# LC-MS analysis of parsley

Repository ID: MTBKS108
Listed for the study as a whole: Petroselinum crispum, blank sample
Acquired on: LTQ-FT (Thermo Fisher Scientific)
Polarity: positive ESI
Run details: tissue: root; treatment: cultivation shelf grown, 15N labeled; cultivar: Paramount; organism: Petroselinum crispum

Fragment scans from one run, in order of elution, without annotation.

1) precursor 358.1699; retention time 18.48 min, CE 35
[
114.990[7]
208.899[14]
258.203[10]
258.988[26]
294.893[100]
340.233[39]
340.960[33]
]

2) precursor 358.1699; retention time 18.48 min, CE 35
[
114.914[7]
208.796[10]
257.754[5]
258.786[34]
294.884[100]
296.114[10]
339.947[7]
340.732[56]
341.796[7]
]

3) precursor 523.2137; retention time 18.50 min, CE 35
[
165.002[14]
183.079[100]
]

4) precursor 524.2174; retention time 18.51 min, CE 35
[
165.050[17]
183.017[100]
184.025[20]
353.164[5]
394.174[5]
]

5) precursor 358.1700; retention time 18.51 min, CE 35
[
115.014[11]
150.089[6]
208.900[17]
258.109[12]
258.954[40]
294.229[18]
294.967[100]
339.844[20]
340.731[64]
]

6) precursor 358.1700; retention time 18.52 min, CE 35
[
114.997[11]
151.047[4]
178.909[5]
208.857[17]
241.023[5]
258.212[11]
258.897[50]
260.029[5]
295.130[100]
296.051[19]
339.669[10]
340.735[96]
341.949[7]
]

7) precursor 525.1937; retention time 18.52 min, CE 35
[
165.075[13]
183.024[100]
184.100[14]
395.209[25]
]

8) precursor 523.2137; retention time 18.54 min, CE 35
[
164.990[16]
183.009[100]
]

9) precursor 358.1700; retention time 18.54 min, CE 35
[
114.952[10]
208.891[18]
258.729[49]
295.139[100]
340.696[78]
]

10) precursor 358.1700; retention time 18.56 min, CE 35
[
114.897[9]
208.797[12]
257.905[5]
258.750[44]
294.305[21]
295.005[100]
296.109[12]
339.984[10]
340.811[74]
342.029[4]
]

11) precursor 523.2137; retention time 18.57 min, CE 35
[
165.083[16]
183.019[100]
]

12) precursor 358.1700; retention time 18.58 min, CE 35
[
208.981[9]
258.760[33]
294.933[100]
339.247[4]
]

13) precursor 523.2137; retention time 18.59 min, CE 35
[
165.071[12]
166.069[8]
182.088[7]
183.058[100]
184.055[32]
346.077[5]
353.875[6]
391.888[4]
394.039[14]
]

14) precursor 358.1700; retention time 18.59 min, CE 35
[
115.011[10]
208.950[12]
257.961[7]
258.876[35]
294.346[13]
295.005[100]
295.984[10]
340.700[62]
341.789[6]
]

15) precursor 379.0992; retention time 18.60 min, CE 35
[
131.152[4]
149.143[4]
202.121[7]
245.196[4]
247.018[100]
249.036[6]
265.080[6]
273.129[5]
275.226[13]
289.043[6]
293.253[9]
301.124[6]
305.117[9]
314.083[6]
315.022[5]
318.987[17]
323.104[20]
324.786[6]
333.172[39]
333.849[8]
335.307[12]
343.178[24]
349.323[6]
355.242[6]
358.270[4]
360.330[16]
361.198[87]
363.232[12]
]

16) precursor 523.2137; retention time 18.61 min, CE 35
[
164.990[16]
183.031[100]
]

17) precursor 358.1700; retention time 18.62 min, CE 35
[
114.913[9]
209.000[11]
259.072[19]
294.844[100]
339.857[8]
340.760[59]
]

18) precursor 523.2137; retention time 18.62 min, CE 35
[
165.019[19]
165.978[6]
182.966[100]
184.097[35]
353.308[5]
394.161[7]
]

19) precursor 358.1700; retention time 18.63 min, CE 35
[
114.910[7]
150.993[4]
208.894[11]
257.903[4]
258.760[35]
259.768[5]
294.322[13]
294.965[100]
296.070[14]
339.912[10]
340.783[61]
342.014[6]
]

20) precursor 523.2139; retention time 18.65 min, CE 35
[
165.049[15]
183.032[100]
315.078[4]
]

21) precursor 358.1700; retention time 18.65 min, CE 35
[
114.920[7]
162.828[4]
208.820[15]
259.062[22]
294.289[20]
295.063[100]
339.224[9]
]

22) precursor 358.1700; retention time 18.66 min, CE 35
[
114.957[11]
208.816[15]
258.754[41]
294.301[21]
295.022[100]
295.988[11]
339.759[5]
340.665[57]
341.867[8]
]

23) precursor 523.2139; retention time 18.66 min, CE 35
[
164.984[23]
166.090[7]
181.997[4]
183.018[100]
184.020[50]
346.000[6]
353.269[6]
392.149[5]
394.060[15]
]

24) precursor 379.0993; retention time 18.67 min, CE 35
[
247.116[100]
249.112[5]
264.903[10]
272.757[6]
276.988[5]
288.800[11]
304.290[4]
313.050[11]
314.067[9]
319.258[4]
323.008[8]
333.250[5]
334.022[5]
335.186[11]
348.418[5]
360.134[19]
361.080[24]
363.236[10]
]

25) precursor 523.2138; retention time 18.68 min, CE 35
[
165.049[17]
182.979[100]
]

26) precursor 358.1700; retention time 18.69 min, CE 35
[
114.935[9]
208.938[16]
225.879[4]
258.252[18]
258.970[30]
295.093[100]
339.788[10]
]

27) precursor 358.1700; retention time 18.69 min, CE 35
[
114.986[6]
208.943[9]
294.887[100]
296.013[8]
340.008[10]
340.771[51]
341.865[6]
]

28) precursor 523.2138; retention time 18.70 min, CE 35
[
165.107[17]
166.116[9]
182.997[100]
184.151[44]
345.963[6]
392.013[6]
394.123[20]
]

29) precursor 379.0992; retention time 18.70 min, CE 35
[
156.148[4]
235.184[4]
245.155[4]
247.031[100]
248.867[5]
265.055[16]
273.093[12]
277.073[13]
280.242[12]
289.168[24]
298.101[7]
301.187[5]
304.024[9]
307.049[9]
313.165[27]
316.189[7]
317.985[6]
323.063[26]
331.168[13]
333.265[18]
334.999[5]
337.236[5]
338.243[4]
343.098[19]
358.162[5]
360.169[16]
361.062[79]
366.287[5]
368.118[4]
]

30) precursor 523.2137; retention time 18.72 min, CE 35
[
164.968[15]
183.004[100]
]

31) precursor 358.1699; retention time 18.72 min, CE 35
[
114.985[8]
208.899[16]
258.095[8]
258.899[36]
294.341[19]
294.989[100]
340.687[64]
]

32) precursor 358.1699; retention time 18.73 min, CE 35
[
115.007[9]
208.821[13]
258.737[34]
294.941[100]
295.943[13]
339.789[7]
341.117[34]
]

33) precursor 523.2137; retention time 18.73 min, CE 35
[
165.042[13]
166.016[4]
183.006[100]
184.089[36]
346.057[5]
353.428[8]
392.009[6]
394.032[8]
]

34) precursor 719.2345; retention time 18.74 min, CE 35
[
393.104[7]
395.296[100]
397.339[22]
511.097[5]
539.436[8]
701.441[4]
]

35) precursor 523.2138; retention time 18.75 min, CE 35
[
165.026[15]
183.077[100]
]

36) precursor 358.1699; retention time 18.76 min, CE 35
[
115.006[7]
208.781[17]
258.160[9]
258.887[31]
294.077[6]
294.985[100]
341.032[35]
]

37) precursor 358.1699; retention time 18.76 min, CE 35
[
115.007[7]
208.814[14]
257.935[5]
258.816[36]
259.973[4]
294.872[100]
296.015[12]
341.794[9]
]

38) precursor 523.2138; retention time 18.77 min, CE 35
[
165.003[17]
166.126[5]
182.118[9]
183.001[100]
184.072[49]
394.133[17]
]

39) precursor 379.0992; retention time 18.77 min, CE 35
[
180.969[8]
200.920[6]
243.180[5]
245.308[7]
247.198[100]
249.130[22]
261.958[4]
264.895[21]
280.920[6]
286.119[5]
289.116[11]
291.135[5]
293.870[5]
301.132[10]
315.158[7]
323.092[17]
331.067[17]
332.042[9]
333.265[21]
334.862[21]
360.059[26]
361.151[72]
363.327[16]
]

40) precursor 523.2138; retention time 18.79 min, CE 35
[
165.058[16]
183.085[100]
]
